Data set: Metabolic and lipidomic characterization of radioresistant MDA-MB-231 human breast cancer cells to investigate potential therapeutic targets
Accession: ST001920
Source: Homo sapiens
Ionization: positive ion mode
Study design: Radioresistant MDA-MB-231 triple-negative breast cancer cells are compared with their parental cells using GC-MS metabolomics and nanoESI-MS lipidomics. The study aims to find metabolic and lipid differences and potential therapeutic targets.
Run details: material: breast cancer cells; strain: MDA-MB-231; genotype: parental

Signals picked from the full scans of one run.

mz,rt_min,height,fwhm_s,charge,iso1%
735.6,1.75,1.7e4,5,-,-
836.4,1.75,1.6e4,7,-,-
752.4,1.75,1.5e4,2,-,-
508.6,1.75,3.1e4,3,-,-
815.8,1.75,2.4e4,3,-,-
796.3,1.75,1.9e4,2,-,-
684.0,1.75,1.8e4,5,-,-
797.4,1.75,1.7e4,5,-,-
1036.4,1.75,1.5e4,5,-,-
616.9,1.75,1.5e4,3,-,-
762.4,1.76,2.6e4,6,-,-
576.7,1.76,1.7e4,1,-,-
1038.4,1.76,1.7e4,3,1,86
707.7,1.76,1.5e4,4,-,-
687.6,1.76,1.5e4,3,-,-
730.5,1.76,1.5e4,8,-,-
783.6,1.76,2.7e4,3,-,-
1168.3,1.76,1.8e4,8,-,-
631.0,1.76,1.7e4,13,-,-
616.3,1.76,1.7e4,1,-,-
795.6,1.76,1.6e4,4,-,-
686.1,1.76,1.6e4,3,-,-
1042.6,1.76,1.4e4,1,-,-
610.0,1.76,2.8e4,2,-,-
774.7,1.76,2.2e4,5,-,-
746.9,1.76,2.0e4,2,-,-
640.9,1.76,1.7e4,7,-,-
641.9,1.76,1.7e4,11,-,-
1025.0,1.76,1.6e4,1,-,-
537.1,1.76,1.6e4,8,-,-
721.4,1.76,2.3e4,5,-,-
744.4,1.76,1.7e4,4,-,-
896.4,1.76,1.5e4,4,-,-
806.0,1.76,1.5e4,3,-,-
1046.2,1.76,1.5e4,2,-,-
986.4,1.76,2.3e4,2,-,-
748.5,1.76,2.2e4,4,-,-
684.1,1.76,2.1e4,10,-,-
584.7,1.76,1.7e4,6,-,-
816.8,1.77,2.8e4,17,-,-
791.2,1.77,1.8e4,7,-,-
792.5,1.77,1.7e4,9,-,-
631.0,1.77,1.6e4,6,-,-
825.4,1.77,1.5e4,6,1,78
983.4,1.77,1.5e4,2,-,-
702.7,1.77,1.5e4,2,-,-
810.6,1.77,2.1e4,11,-,-
832.0,1.77,2.1e4,6,-,-
806.4,1.77,2.0e4,9,-,-
704.5,1.77,1.9e4,3,-,-
835.1,1.77,1.8e4,10,-,-
592.0,1.77,1.8e4,4,-,-
1085.7,1.77,1.8e4,1,-,-
782.9,1.77,2.5e4,4,-,-
794.4,1.77,2.0e4,5,-,-
772.8,1.77,1.8e4,7,-,-
632.7,1.77,1.5e4,2,-,-
768.5,1.77,2.5e4,6,-,-
532.1,1.77,1.9e4,4,-,-
672.6,1.77,1.7e4,1,-,-
580.7,1.77,1.5e4,5,-,-
746.4,1.77,3.0e4,5,1,58
798.3,1.77,2.1e4,7,-,-
1036.7,1.77,1.6e4,4,-,-
730.7,1.77,1.6e4,6,-,-
986.4,1.77,1.6e4,5,-,-
752.3,1.77,1.5e4,1,-,-
894.4,1.77,1.4e4,2,-,-
1058.5,1.77,1.4e4,4,-,-
832.0,1.78,1.8e4,5,-,-
1087.7,1.78,1.8e4,2,-,-
671.2,1.78,1.5e4,6,-,-
1086.4,1.78,1.5e4,5,-,-
592.7,1.78,2.9e4,5,-,-
609.0,1.78,2.7e4,1,-,-
718.5,1.78,2.4e4,8,-,-
1035.4,1.78,2.4e4,3,-,-
762.2,1.78,2.2e4,3,-,-
748.3,1.78,2.1e4,8,1,54
706.5,1.78,2.1e4,10,1,71
831.2,1.78,1.8e4,12,-,-
590.8,1.78,1.8e4,9,-,-
1071.6,1.78,1.6e4,4,-,-
836.6,1.78,1.6e4,1,-,-
813.5,1.78,1.5e4,6,-,-
763.4,1.78,1.8e4,7,-,-
766.4,1.78,1.4e4,5,-,-
562.8,1.78,2.9e4,2,-,-
818.1,1.78,2.6e4,1,-,-
1035.3,1.78,1.9e4,6,-,-
564.7,1.78,1.6e4,1,-,-
626.1,1.78,1.4e4,1,-,-
985.3,1.78,2.0e4,9,-,-
1054.2,1.78,2.0e4,10,1,57
945.4,1.78,1.9e4,1,-,-
747.4,1.78,1.9e4,7,-,-
607.1,1.78,1.8e4,5,-,-
810.5,1.79,2.7e4,7,-,-
1037.4,1.79,2.3e4,4,-,-
718.7,1.79,2.3e4,1,-,-
606.8,1.79,1.7e4,8,-,-
1168.5,1.79,1.5e4,2,-,-
748.3,1.79,2.1e4,5,-,-
792.7,1.79,2.0e4,1,-,-
532.3,1.79,1.9e4,1,-,-
825.1,1.79,1.6e4,4,-,-
613.0,1.79,2.0e4,4,-,-
747.6,1.79,1.9e4,5,-,-
896.4,1.79,1.7e4,5,-,-
504.7,1.79,1.7e4,1,-,-
480.6,1.79,1.5e4,8,-,-
590.3,1.79,1.5e4,1,-,-
782.5,1.79,3.0e4,9,-,-
1009.4,1.79,2.9e4,7,-,-
508.6,1.79,2.3e4,9,1,39
794.7,1.79,1.7e4,6,-,-
575.1,1.79,1.6e4,4,-,-
904.0,1.79,1.6e4,2,-,-
750.3,1.79,1.6e4,10,-,-
583.1,1.79,1.4e4,1,-,-
754.5,1.79,1.4e4,10,-,-
704.1,1.79,2.4e4,5,-,-
595.4,1.79,2.3e4,2,-,-
816.0,1.79,1.8e4,5,-,-
775.4,1.79,1.7e4,3,-,-
773.6,1.79,1.5e4,8,-,-
617.3,1.79,1.5e4,2,-,-
678.3,1.79,1.5e4,5,-,-
790.2,1.80,2.2e4,10,-,-
833.8,1.80,1.9e4,2,-,-
750.4,1.80,1.6e4,9,-,-
985.5,1.80,2.4e4,1,-,-
579.5,1.80,2.0e4,7,-,-
608.4,1.80,2.0e4,1,-,-
677.2,1.80,1.7e4,4,-,-
719.4,1.80,1.6e4,5,-,-
1035.7,1.80,1.6e4,1,-,-
827.0,1.80,1.5e4,7,-,-
585.1,1.80,2.4e4,12,-,-
537.2,1.80,2.1e4,8,-,-
639.3,1.80,1.6e4,6,-,-
807.3,1.80,1.5e4,1,-,-
770.5,1.80,1.5e4,2,-,-
586.1,1.80,1.5e4,7,-,-
758.2,1.80,3.1e4,8,-,-
593.5,1.80,2.1e4,4,-,-
594.3,1.80,2.1e4,1,-,-
707.6,1.80,1.9e4,5,-,-
821.5,1.80,1.6e4,6,-,-
721.1,1.80,1.6e4,3,-,-
645.2,1.80,1.5e4,1,-,-
522.1,1.80,1.5e4,1,-,-
591.0,1.80,1.7e4,14,-,-
797.0,1.80,1.5e4,4,-,-
834.4,1.81,2.2e4,5,-,-
704.6,1.81,2.2e4,3,-,-
1025.6,1.81,1.6e4,2,1,77
1028.1,1.81,1.6e4,1,-,-
841.2,1.81,1.4e4,1,1,83
768.6,1.81,2.8e4,2,-,-
833.0,1.81,2.3e4,10,-,-
703.4,1.81,2.0e4,5,-,-
1037.5,1.81,1.7e4,6,-,-
565.2,1.81,1.6e4,3,-,-
759.7,1.81,2.8e4,2,-,-
562.8,1.81,2.2e4,1,-,-
703.7,1.81,1.8e4,3,-,-
607.1,1.81,1.7e4,10,-,-
1032.9,1.81,1.5e4,13,-,-
1155.3,1.81,1.4e4,3,-,-
594.0,1.81,2.9e4,11,-,-
791.5,1.81,1.7e4,3,-,-
685.1,1.81,1.7e4,8,-,-
744.5,1.81,1.6e4,8,-,-
508.8,1.81,1.5e4,2,-,-
1041.3,1.81,1.5e4,5,-,-
1056.8,1.81,1.4e4,3,-,-
783.6,1.81,2.2e4,4,-,-
796.8,1.81,1.9e4,6,-,-
641.5,1.81,1.8e4,1,-,-
811.5,1.81,1.5e4,11,-,-
1039.0,1.81,1.4e4,4,-,-
984.6,1.82,1.6e4,3,-,-
1042.7,1.82,1.6e4,2,-,-
522.3,1.82,1.6e4,9,-,-
769.5,1.82,1.6e4,4,-,-
1039.2,1.82,1.4e4,7,-,-
532.2,1.82,2.5e4,3,-,-
895.4,1.82,2.2e4,3,-,-
835.0,1.82,1.9e4,4,-,-
824.8,1.82,1.7e4,9,-,-
676.3,1.82,1.5e4,3,-,-
1058.6,1.82,1.5e4,1,-,-
759.8,1.82,2.9e4,3,-,-
805.3,1.82,2.1e4,3,1,67
1042.1,1.82,1.9e4,7,-,-
718.7,1.82,1.9e4,2,-,-
766.5,1.82,1.8e4,2,-,-
612.7,1.82,1.7e4,3,-,-
830.3,1.82,1.5e4,4,-,-
